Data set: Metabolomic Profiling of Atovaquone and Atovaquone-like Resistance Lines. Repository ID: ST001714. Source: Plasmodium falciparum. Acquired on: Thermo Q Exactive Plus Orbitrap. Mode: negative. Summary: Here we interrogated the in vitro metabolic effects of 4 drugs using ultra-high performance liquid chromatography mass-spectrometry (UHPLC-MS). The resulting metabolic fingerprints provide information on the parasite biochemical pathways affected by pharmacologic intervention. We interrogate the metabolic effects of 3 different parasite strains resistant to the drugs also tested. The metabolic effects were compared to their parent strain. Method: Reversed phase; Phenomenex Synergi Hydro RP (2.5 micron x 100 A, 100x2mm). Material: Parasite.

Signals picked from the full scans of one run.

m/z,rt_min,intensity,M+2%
282.135,17.41,1.0e5,-
464.313,17.41,5.5e4,-
360.164,17.41,5.4e4,-
270.208,17.41,5.1e4,-
278.116,17.42,3.0e5,31
302.161,17.42,1.3e5,-
355.297,17.42,8.7e4,-
316.176,17.42,8.2e4,-
336.143,17.42,6.9e4,-
279.208,17.42,6.0e4,-
283.239,17.42,5.8e4,-
361.263,17.42,5.5e4,-
356.244,17.42,4.7e4,-
337.286,17.43,7.4e4,-
280.168,17.44,4.9e4,-
510.427,17.45,2.6e5,-
543.401,17.45,2.3e5,-
405.282,17.45,1.7e5,40
640.564,17.45,1.2e5,-
459.380,17.45,9.9e4,-
529.422,17.45,8.9e4,-
515.443,17.45,8.8e4,-
304.213,17.45,8.8e4,-
599.464,17.45,7.2e4,-
460.364,17.45,6.6e4,-
531.438,17.45,5.3e4,-
545.453,17.45,4.4e4,-
382.257,17.46,2.5e5,-
259.118,17.46,1.6e5,-
285.182,17.46,9.6e4,-
601.516,17.46,8.7e4,-
362.272,17.46,8.4e4,-
396.242,17.46,4.9e4,-
267.171,17.46,4.7e4,-
266.153,17.46,4.5e4,-
327.192,17.47,6.5e4,-
497.396,17.47,6.5e4,-
472.154,17.47,5.4e4,-
256.119,17.48,1.1e5,-
526.422,17.48,9.3e4,-
452.313,17.48,6.3e4,-
467.312,17.49,1.3e5,-
512.407,17.49,8.8e4,-
466.328,17.49,8.6e4,-
503.273,17.49,6.3e4,-
469.328,17.50,2.3e5,-
494.323,17.50,1.8e5,-
551.265,17.50,8.7e4,-
332.176,17.50,7.8e4,-
356.281,17.50,7.0e4,-
512.333,17.50,6.7e4,-
461.263,17.50,6.5e4,-
451.282,17.50,6.4e4,-
295.135,17.50,6.1e4,-
429.297,17.50,5.0e4,-
291.161,17.50,4.7e4,-
450.298,17.51,2.8e5,-
439.282,17.51,2.5e5,-
522.354,17.51,1.8e5,-
594.449,17.51,1.5e5,-
324.122,17.51,1.2e5,-
400.234,17.51,1.2e5,-
483.307,17.51,1.2e5,-
540.365,17.51,1.1e5,-
484.339,17.51,1.0e5,-
366.140,17.51,8.7e4,-
427.281,17.51,7.6e4,-
378.142,17.51,7.2e4,-
435.287,17.51,5.9e4,-
453.392,17.51,5.1e4,-
798.523,17.51,4.7e4,-
318.192,17.51,9.7e4,-
467.276,17.51,8.6e4,-
967.530,17.51,7.9e4,-
482.323,17.51,6.9e4,-
346.103,17.51,6.7e4,-
401.266,17.51,6.5e4,-
524.342,17.51,5.5e4,-
413.271,17.51,5.0e4,-
537.390,17.51,4.6e4,-
413.264,17.52,2.5e5,-
434.303,17.52,2.2e5,-
973.547,17.52,1.5e5,-
483.343,17.52,1.0e5,-
500.287,17.52,6.0e4,-
702.419,17.52,5.0e4,-
525.373,17.52,4.4e4,-
471.307,17.53,2.6e5,-
287.166,17.53,1.8e5,66
533.237,17.53,8.3e4,-
584.464,17.53,7.1e4,-
410.255,17.53,6.7e4,-
457.292,17.53,6.1e4,-
542.381,17.53,5.4e4,-
346.094,17.53,5.3e4,-
386.274,17.54,2.2e5,-
523.338,17.54,1.9e5,-
399.250,17.54,1.9e5,-
311.122,17.54,1.8e5,-
264.118,17.54,1.4e5,-
437.302,17.54,1.3e5,-
509.323,17.54,1.3e5,-
441.297,17.54,1.2e5,-
402.250,17.54,1.2e5,-
470.323,17.54,1.0e5,-
539.333,17.54,8.7e4,-
473.323,17.54,8.3e4,-
389.230,17.54,7.9e4,-
395.218,17.54,7.6e4,-
425.266,17.54,7.4e4,-
522.391,17.54,6.9e4,-
479.312,17.54,5.9e4,-
566.381,17.54,5.2e4,-
526.386,17.55,1.5e5,-
436.220,17.55,1.4e5,-
511.338,17.55,1.3e5,-
489.333,17.55,1.1e5,-
495.308,17.55,1.0e5,-
485.323,17.55,8.6e4,-
541.349,17.55,8.3e4,-
346.185,17.55,5.7e4,-
510.354,17.55,4.9e4,-
628.491,17.55,4.8e4,-
555.329,17.55,4.7e4,-
347.219,17.55,4.5e4,-
499.338,17.55,4.5e4,-
557.282,17.56,2.6e5,-
408.237,17.56,2.0e5,-
480.308,17.56,1.8e5,-
464.263,17.56,1.6e5,-
524.370,17.56,1.5e5,-
336.179,17.56,1.5e5,-
580.433,17.56,1.4e5,-
384.134,17.56,1.4e5,-
372.239,17.56,1.3e5,-
442.281,17.56,1.2e5,-
330.177,17.56,1.2e5,-
502.290,17.56,1.1e5,-
513.318,17.56,7.6e4,-
555.449,17.56,7.5e4,-
352.174,17.56,7.0e4,-
486.318,17.56,5.8e4,-
636.496,17.56,5.8e4,-
296.259,17.56,5.7e4,-
348.182,17.56,5.1e4,-
552.365,17.56,5.1e4,-
394.221,17.56,5.0e4,-
602.415,17.57,5.7e4,-
477.295,17.57,4.8e4,-
262.181,17.57,4.6e4,-
388.318,17.58,9.3e4,-
429.278,17.58,4.8e4,-
497.323,17.59,2.5e5,-
443.313,17.59,1.4e5,-
526.349,17.59,6.1e4,-
440.302,17.59,4.5e4,-
308.128,17.60,8.1e4,-
504.344,17.60,4.6e4,-
550.422,17.60,4.4e4,-
290.153,17.62,6.1e4,-
376.135,17.62,5.6e4,-
297.132,17.62,4.6e4,-
272.150,17.63,2.0e5,-
508.339,17.63,6.7e4,-
568.470,17.64,1.5e5,-
468.308,17.64,7.5e4,-
590.417,17.64,4.5e4,-
298.166,17.65,1.8e5,-
294.982,17.65,1.4e5,-
306.148,17.65,5.0e4,-
277.169,17.66,1.1e5,-
377.294,17.66,9.1e4,-
284.150,17.66,8.9e4,-
305.023,17.66,7.5e4,-
565.162,17.66,6.0e4,-
414.250,17.66,5.6e4,-
384.016,17.66,5.2e4,-
429.333,17.66,5.0e4,-
324.143,17.66,4.8e4,-
359.255,17.67,2.5e5,15
284.223,17.67,1.8e5,-
259.118,17.67,1.2e5,-
495.344,17.67,8.9e4,-
271.130,17.67,6.7e4,-
251.051,17.67,5.7e4,-
300.145,17.67,4.5e4,-
384.239,17.68,5.8e4,-
351.265,17.69,7.3e4,-
290.116,17.69,6.0e4,-
297.255,17.69,5.0e4,-
370.260,17.70,1.5e5,-
453.370,17.70,8.9e4,-
428.302,17.70,7.3e4,-
252.088,17.70,5.9e4,-
345.203,17.70,5.0e4,-
510.391,17.71,1.4e5,-
292.177,17.72,1.6e5,-
410.291,17.72,1.4e5,-
329.245,17.72,1.3e5,-
449.302,17.72,9.3e4,-
